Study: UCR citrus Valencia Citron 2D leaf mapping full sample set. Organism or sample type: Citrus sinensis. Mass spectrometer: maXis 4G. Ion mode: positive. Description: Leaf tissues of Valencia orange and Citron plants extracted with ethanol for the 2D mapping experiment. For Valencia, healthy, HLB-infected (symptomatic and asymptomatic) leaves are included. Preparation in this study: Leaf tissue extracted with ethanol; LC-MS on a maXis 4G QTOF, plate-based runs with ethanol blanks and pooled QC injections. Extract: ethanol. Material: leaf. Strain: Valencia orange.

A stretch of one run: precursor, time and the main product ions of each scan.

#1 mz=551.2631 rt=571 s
Mass:
280.8890; 333.0139; 359.0102; 403.2016; 404.1916; 407.1799; 419.2181; 421.2126; 421.2416; 430.1753; 432.1712; 433.2386; 448.2254; 449.1927; 450.2316; 458.2072; 460.2432; 461.2444; 462.1960; 463.0997; 463.2093; 465.2170; 477.2166; 486.9831; 491.3205; 494.3079; 508.0854; 508.7076; 523.2471; 533.2368; 533.2905; 534.2449; 535.2642; 551.2600
abundance:
184; 92; 63; 97; 58; 82; 82; 87; 68; 63; 116; 78; 150; 92; 92; 155; 112; 126; 92; 116; 141; 82; 107; 78; 107; 53; 126; 131; 92; 97; 121; 116; 179; 999

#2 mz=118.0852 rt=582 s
Mass:
76.9315; 118.0859
abundance:
128; 999

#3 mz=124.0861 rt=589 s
Mass:
123.0864; 124.0412; 124.0855; 124.1124
abundance:
72; 196; 999; 59

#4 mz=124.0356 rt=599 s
Mass:
99.9501; 124.0349
abundance:
303; 999

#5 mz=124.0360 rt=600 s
Mass:
79.0514; 84.0418
abundance:
730; 999

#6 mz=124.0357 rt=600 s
Mass:
116.9698; 118.9696; 124.0334
abundance:
431; 726; 999

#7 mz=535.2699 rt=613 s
Mass:
195.0990; 202.9681; 220.9847; 389.1724; 392.1961; 403.1936; 405.2050; 406.2150; 418.2136; 419.1852; 419.2240; 419.2512; 420.2542; 421.2014; 421.2324; 422.2506; 433.2016; 433.2472; 434.2387; 435.1951; 435.2534; 437.2707; 447.2172; 447.2492; 448.2137; 461.2107; 477.2338; 494.0438; 506.2276; 507.2198; 507.2736; 508.2702; 509.2885; 532.5630; 533.0600; 535.2661
abundance:
65; 82; 48; 73; 51; 54; 102; 99; 51; 54; 59; 93; 93; 79; 48; 51; 107; 68; 99; 45; 135; 82; 87; 113; 133; 59; 54; 73; 161; 56; 124; 116; 71; 51; 59; 999

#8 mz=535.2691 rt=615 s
Mass:
201.9362; 256.2381; 261.8636; 292.0945; 299.0551; 340.1769; 355.1651; 374.8214; 375.1784; 388.1665; 391.1873; 403.1912; 405.2029; 418.2202; 419.2183; 420.2159; 433.2007; 433.2419; 434.2031; 434.2437; 435.2611; 447.2184; 447.2664; 448.2340; 449.2248; 450.2635; 461.2836; 494.0477; 506.1968; 507.2652; 508.2588; 532.3735; 532.8640; 535.2705
abundance:
40; 68; 47; 49; 33; 59; 66; 35; 47; 45; 45; 101; 82; 68; 35; 35; 228; 122; 80; 38; 40; 374; 101; 103; 38; 40; 80; 47; 63; 94; 42; 47; 73; 999

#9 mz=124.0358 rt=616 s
Mass:
100.9395; 120.9754; 124.0338
abundance:
212; 192; 999

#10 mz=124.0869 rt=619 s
Mass:
83.0592; 124.0862
abundance:
53; 999

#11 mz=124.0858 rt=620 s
Mass:
115.9628; 124.0867
abundance:
56; 999

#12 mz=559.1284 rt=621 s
Mass:
137.0615; 187.0017; 223.0611; 225.0597; 227.0318; 227.0806; 228.0086; 231.1373; 281.1752; 301.0413; 333.2989; 340.0100; 345.9789; 357.0710; 373.0895; 382.2039; 419.1051; 436.1096; 447.1140; 521.1531; 547.3610; 556.5157; 557.5507; 559.1334
abundance:
45; 28; 55; 24; 37; 39; 34; 25; 44; 31; 34; 22; 22; 22; 53; 39; 28; 24; 41; 22; 25; 17; 24; 999

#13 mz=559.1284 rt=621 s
Mass:
129.0561; 183.9294; 223.0646; 224.0644; 225.0374; 226.0404; 285.0380; 287.0116; 299.0755; 300.8381; 301.0548; 315.8919; 355.0612; 360.8529; 369.9168; 371.0924; 373.0990; 374.1078; 445.1563; 447.1136; 457.1435; 459.0806; 462.1473; 480.8161; 504.1113; 506.1017; 510.8441; 511.1364; 515.4551; 516.3600; 538.0366; 549.2278; 552.2292; 553.2953; 554.6014; 559.1309
abundance:
23; 14; 26; 22; 22; 21; 21; 25; 19; 20; 18; 18; 28; 21; 18; 55; 31; 34; 18; 16; 17; 22; 20; 14; 24; 37; 20; 15; 22; 18; 16; 20; 21; 15; 15; 999

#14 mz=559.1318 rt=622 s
Mass:
111.0457; 140.0697; 155.0326; 168.0579; 209.0533; 223.0674; 224.0552; 228.7874; 253.0003; 288.9985; 299.0678; 303.7388; 349.1606; 357.0703; 373.1009; 377.8767; 419.2246; 476.3691; 497.0808; 503.1853; 503.4392; 517.9122; 556.5875; 559.1346
abundance:
38; 46; 48; 58; 46; 44; 34; 56; 52; 30; 28; 36; 28; 54; 28; 24; 34; 46; 54; 48; 66; 50; 26; 999

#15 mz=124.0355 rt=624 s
Mass:
83.0562; 124.0378
abundance:
659; 999

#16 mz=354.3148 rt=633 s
Mass:
77.0058; 113.0776; 115.0547; 118.0704; 135.0842; 137.1283; 145.0932; 155.1015; 181.9912; 183.0445; 195.0107; 204.0222; 212.0842; 216.0002; 217.0359; 234.9647; 237.1139; 239.0821; 251.9210; 254.0446; 261.2202; 283.1075; 294.8122; 296.2644; 307.2228; 307.8020; 312.7794; 313.2885; 317.0775; 328.2686; 329.1820; 330.1613; 331.3017; 338.2862; 343.2250; 349.2508
abundance:
129; 108; 83; 87; 100; 117; 96; 146; 100; 87; 71; 104; 100; 87; 87; 87; 83; 96; 146; 92; 112; 108; 133; 112; 104; 108; 87; 221; 75; 75; 79; 104; 999; 92; 92; 87

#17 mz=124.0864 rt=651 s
Mass:
107.0546; 124.0862
abundance:
50; 999

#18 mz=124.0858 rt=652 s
Mass:
83.0578; 124.0864
abundance:
17; 999

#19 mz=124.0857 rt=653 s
Mass:
101.9406; 124.0855
abundance:
70; 999

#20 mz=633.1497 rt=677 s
Mass:
91.0561; 207.0244; 223.0571; 225.0409; 226.0410; 244.9069; 251.0281; 257.9315; 267.0165; 283.0363; 297.0751; 332.9871; 345.0864; 346.9775; 355.0537; 362.9695; 372.0982; 373.0852; 385.0083; 446.8763; 493.3326; 540.9139; 553.7720; 619.3810; 631.3979; 633.1483
abundance:
52; 77; 72; 66; 80; 54; 103; 40; 69; 63; 74; 60; 54; 72; 63; 83; 72; 66; 66; 63; 72; 49; 49; 106; 46; 999

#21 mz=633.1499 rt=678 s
Mass:
187.1479; 209.9870; 225.0618; 248.9804; 250.9893; 267.0144; 268.9998; 284.0172; 285.0091; 297.0834; 300.0626; 301.0698; 356.1107; 357.0282; 362.0299; 371.0966; 372.0920; 373.0959; 374.0946; 411.7536; 446.1110; 447.1160; 449.1251; 451.0868; 465.7621; 478.8109; 485.8419; 489.4097; 492.8705; 575.9807; 579.0853; 598.7807; 630.3165; 633.1526
abundance:
20; 25; 44; 21; 20; 26; 19; 27; 20; 37; 13; 29; 33; 12; 15; 27; 22; 18; 31; 25; 19; 22; 19; 25; 30; 28; 28; 12; 13; 22; 19; 15; 27; 999

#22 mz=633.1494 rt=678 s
Mass:
223.0621; 225.0413; 226.0422; 241.0694; 243.0698; 285.0125; 300.0587; 305.0295; 335.0061; 355.0814; 357.0407; 359.0242; 371.1062; 372.0967; 374.1020; 375.0944; 399.7949; 409.1727; 430.0891; 444.7336; 445.1118; 535.1794; 549.6844; 551.9883; 623.2877; 624.6725; 627.6992; 629.3090; 630.2803; 630.3184; 631.4240; 631.4756; 633.1472
abundance:
35; 24; 40; 29; 14; 32; 25; 37; 16; 23; 14; 21; 53; 39; 35; 19; 15; 30; 21; 24; 21; 22; 16; 16; 19; 14; 16; 18; 25; 18; 15; 16; 999

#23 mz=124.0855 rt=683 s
Mass:
83.0694; 84.0583; 105.9393; 107.0601; 115.9604; 124.0863
abundance:
32; 29; 37; 30; 56; 999

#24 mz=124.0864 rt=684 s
Mass:
84.0572; 124.0847
abundance:
40; 999

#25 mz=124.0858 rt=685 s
Mass:
83.0591; 105.9520; 115.9598; 116.9700; 124.0848
abundance:
29; 28; 26; 38; 999

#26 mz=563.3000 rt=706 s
Mass:
123.0804; 271.1101; 308.8846; 310.3141; 311.1449; 348.1361; 358.1524; 368.1673; 375.1364; 387.1572; 389.1878; 393.1528; 404.1974; 417.1923; 418.1794; 418.1921; 419.2223; 420.2293; 431.1421; 433.1958; 433.2356; 434.2476; 435.2189; 435.2661; 436.2529; 447.2144; 447.2547; 461.2313; 490.2072; 504.2091; 507.2679; 517.2534; 534.2679; 535.2617; 536.2905; 563.3007
abundance:
48; 46; 79; 68; 74; 37; 41; 37; 39; 55; 37; 57; 50; 55; 63; 83; 199; 161; 55; 63; 83; 48; 46; 168; 79; 81; 48; 94; 46; 46; 94; 76; 48; 85; 46; 999

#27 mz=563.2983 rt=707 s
Mass:
125.0238; 281.1693; 282.2870; 308.2983; 326.8303; 374.1455; 375.1624; 382.1635; 387.1500; 389.1694; 390.1719; 405.2021; 406.1985; 406.2198; 409.8151; 419.2198; 421.2377; 422.2354; 422.3289; 425.8970; 431.1918; 432.2002; 433.2674; 434.2302; 435.2606; 437.2655; 447.2212; 448.2065; 462.2450; 506.2305; 507.3000; 517.2627; 520.2429; 535.2736; 535.3092; 560.3876
abundance:
238; 227; 204; 261; 306; 250; 454; 272; 216; 295; 250; 261; 216; 250; 204; 443; 227; 250; 227; 216; 204; 318; 534; 568; 999; 329; 624; 602; 216; 216; 272; 329; 216; 840; 704; 261

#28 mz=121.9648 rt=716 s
Mass:
110.4990; 118.5069; 121.9654
abundance:
100; 79; 999

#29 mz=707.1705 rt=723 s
Mass:
107.9641; 168.0321; 187.8913; 216.0032; 223.0589; 224.0247; 251.0879; 268.8184; 285.0107; 286.0144; 288.0063; 297.0840; 310.1039; 315.9439; 342.0529; 342.7671; 356.0788; 371.0969; 373.0826; 382.7689; 383.3192; 431.0936; 445.1046; 447.1362; 457.8146; 542.8549; 575.7240; 587.4638; 599.7708; 605.4668; 614.4206; 635.6853; 691.4899; 704.9460; 705.2118; 707.1691
abundance:
31; 29; 31; 23; 41; 25; 36; 46; 23; 39; 31; 31; 33; 41; 47; 41; 25; 65; 28; 39; 36; 28; 25; 29; 26; 31; 23; 33; 36; 42; 23; 31; 26; 31; 36; 999

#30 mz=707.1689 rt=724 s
Mass:
87.9752; 164.0819; 224.0624; 225.0429; 252.9469; 255.9491; 256.9598; 258.8260; 285.0081; 298.0808; 299.0577; 300.0558; 302.0702; 341.7867; 355.0517; 356.0731; 357.2282; 360.0293; 367.1623; 371.0968; 372.1018; 373.0999; 373.2180; 393.2076; 445.1198; 447.1129; 527.0878; 534.7463; 574.6651; 604.9035; 605.6669; 662.8240; 662.9804; 692.5194; 705.1458; 707.1682
abundance:
11; 25; 19; 16; 12; 17; 13; 18; 24; 12; 37; 12; 14; 19; 16; 31; 15; 17; 17; 17; 41; 25; 25; 12; 13; 19; 12; 12; 15; 13; 12; 15; 31; 15; 17; 999

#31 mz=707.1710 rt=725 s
Mass:
90.9733; 92.0567; 147.0610; 167.0535; 173.9846; 208.0318; 225.0551; 226.0398; 265.0252; 275.1517; 275.9341; 283.0157; 286.0124; 297.0958; 300.0628; 301.0592; 302.0584; 326.9879; 346.0446; 356.0793; 357.0698; 359.0221; 362.0324; 371.1024; 372.1083; 373.1043; 375.0970; 424.6793; 430.0924; 431.0833; 447.1282; 449.1186; 499.7971; 696.7946; 704.5592; 707.1694
abundance:
12; 16; 13; 14; 13; 13; 14; 13; 19; 15; 14; 20; 19; 26; 28; 34; 14; 14; 12; 26; 13; 12; 12; 17; 36; 48; 15; 21; 19; 12; 30; 13; 20; 15; 15; 999

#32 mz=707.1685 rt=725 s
Mass:
98.9173; 154.0992; 185.8718; 207.0293; 210.8174; 221.0817; 224.0567; 225.0625; 227.0453; 228.0528; 230.0371; 253.9305; 282.0412; 285.0127; 300.7994; 306.0030; 326.8149; 356.0689; 357.0830; 373.1442; 374.0853; 377.1493; 415.8690; 432.0692; 465.9852; 504.6651; 537.0149; 574.9813; 614.8101; 615.9759; 661.9095; 662.8755; 666.6525; 675.5533; 704.5567; 707.1669
abundance:
45; 30; 39; 33; 22; 45; 44; 37; 28; 36; 26; 36; 44; 26; 31; 26; 33; 30; 36; 37; 44; 37; 22; 34; 23; 23; 23; 39; 19; 33; 28; 28; 22; 25; 30; 999

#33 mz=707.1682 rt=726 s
Mass:
80.9517; 123.0421; 131.0215; 172.0023; 184.8950; 209.0668; 216.0022; 217.9532; 223.0312; 254.0458; 274.9191; 280.9632; 287.0067; 295.1181; 303.7939; 331.9021; 353.0658; 361.1092; 365.0985; 372.1004; 406.6862; 417.0312; 442.2986; 445.3692; 546.9916; 618.6967; 626.9551; 647.2821; 670.4409; 680.8463; 683.0616; 700.4227; 703.5152; 704.5936; 705.5616; 707.1722
abundance:
61; 87; 106; 74; 68; 55; 100; 81; 132; 48; 55; 52; 64; 81; 110; 64; 61; 52; 81; 97; 58; 74; 68; 58; 52; 55; 52; 55; 58; 58; 77; 55; 52; 122; 52; 999

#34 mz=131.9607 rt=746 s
Mass:
114.0387; 121.9630; 123.9635; 131.9604
abundance:
91; 999; 42; 121

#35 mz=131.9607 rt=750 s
Mass:
86.0972; 99.5162; 100.6356; 100.7886; 101.5106; 119.5103; 121.9640; 131.9639
abundance:
75; 217; 71; 56; 97; 105; 999; 329

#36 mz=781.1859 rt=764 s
Mass:
123.0707; 133.9666; 182.9157; 184.8866; 216.0147; 216.1013; 225.0343; 229.0287; 250.8817; 265.0334; 281.0548; 282.0619; 285.0051; 288.0323; 299.0575; 301.0443; 301.0678; 303.0497; 309.2090; 329.1525; 342.7720; 355.0725; 357.0725; 359.0364; 371.0952; 372.0916; 374.1034; 384.1674; 417.8901; 445.1172; 446.1129; 447.0992; 504.1050; 610.8154; 694.0037; 781.1949
abundance:
104; 91; 67; 74; 118; 74; 71; 108; 71; 91; 71; 67; 71; 91; 108; 74; 98; 101; 77; 91; 67; 121; 74; 94; 94; 135; 91; 108; 71; 94; 71; 71; 135; 128; 84; 999

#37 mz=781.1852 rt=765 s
Mass:
149.0390; 150.0434; 207.0361; 223.0608; 224.0640; 225.0458; 242.1193; 267.0013; 268.0010; 281.0544; 286.0089; 297.0673; 299.0627; 300.0569; 300.0810; 301.0517; 356.0718; 357.0701; 361.0237; 371.0992; 372.1015; 372.1400; 373.0921; 429.0894; 431.0657; 445.1213; 446.0995; 446.1257; 447.1163; 448.1216; 504.1153; 766.1582; 777.4371; 777.5428; 779.4842; 781.1882
abundance:
20; 18; 19; 44; 21; 51; 22; 19; 34; 24; 31; 31; 76; 26; 26; 23; 35; 43; 22; 103; 52; 29; 60; 20; 18; 39; 20; 66; 35; 24; 24; 19; 19; 31; 28; 999

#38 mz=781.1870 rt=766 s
Mass:
91.0487; 195.0940; 213.1399; 225.0389; 263.2084; 267.0002; 284.0315; 285.0083; 295.1447; 297.0784; 299.0565; 300.0636; 301.0679; 342.0179; 343.0030; 355.0667; 356.0667; 357.0710; 360.0245; 362.7406; 365.7784; 371.1023; 373.1038; 402.7209; 416.0404; 430.0817; 431.1031; 439.1926; 445.1202; 446.1241; 447.1221; 507.1154; 558.9498; 701.5317; 779.3366; 781.1868
abundance:
16; 16; 16; 30; 17; 29; 17; 36; 20; 27; 36; 30; 21; 28; 19; 34; 18; 43; 31; 26; 16; 33; 37; 16; 16; 24; 21; 18; 34; 36; 49; 23; 17; 16; 16; 999

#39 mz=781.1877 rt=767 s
Mass:
93.0534; 151.0395; 168.0348; 219.1272; 226.0395; 244.1238; 262.0981; 273.9153; 283.0321; 285.8337; 310.2305; 323.1385; 341.0358; 344.0121; 360.0212; 371.0955; 373.0920; 374.1127; 375.1065; 398.8789; 446.1264; 446.9380; 447.1185; 470.8075; 505.1382; 545.4139; 562.8992; 569.4727; 569.6683; 575.4611; 589.5114; 723.5164; 742.9249; 743.2078; 745.4762; 781.1857
abundance:
58; 52; 50; 67; 76; 63; 76; 54; 61; 63; 50; 43; 52; 39; 39; 95; 43; 45; 45; 39; 102; 39; 102; 43; 41; 41; 52; 50; 48; 43; 45; 48; 54; 50; 39; 999

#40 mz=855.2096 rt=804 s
Mass:
149.0457; 223.0619; 224.0621; 225.0455; 227.0330; 248.9832; 268.9741; 285.0024; 286.0091; 288.0078; 297.0779; 299.0587; 300.0585; 301.0619; 341.0219; 355.0691; 356.0694; 357.0738; 358.0600; 359.0285; 361.0314; 371.1058; 372.0960; 373.0956; 416.0394; 429.0876; 445.1152; 446.1256; 447.1264; 448.1158; 504.1117; 522.1405; 615.6053; 851.5526; 852.2410; 855.2074
abundance:
47; 64; 38; 56; 34; 44; 39; 48; 36; 51; 51; 127; 53; 100; 57; 206; 119; 107; 35; 76; 39; 226; 157; 134; 39; 40; 111; 82; 85; 34; 50; 54; 35; 34; 64; 999
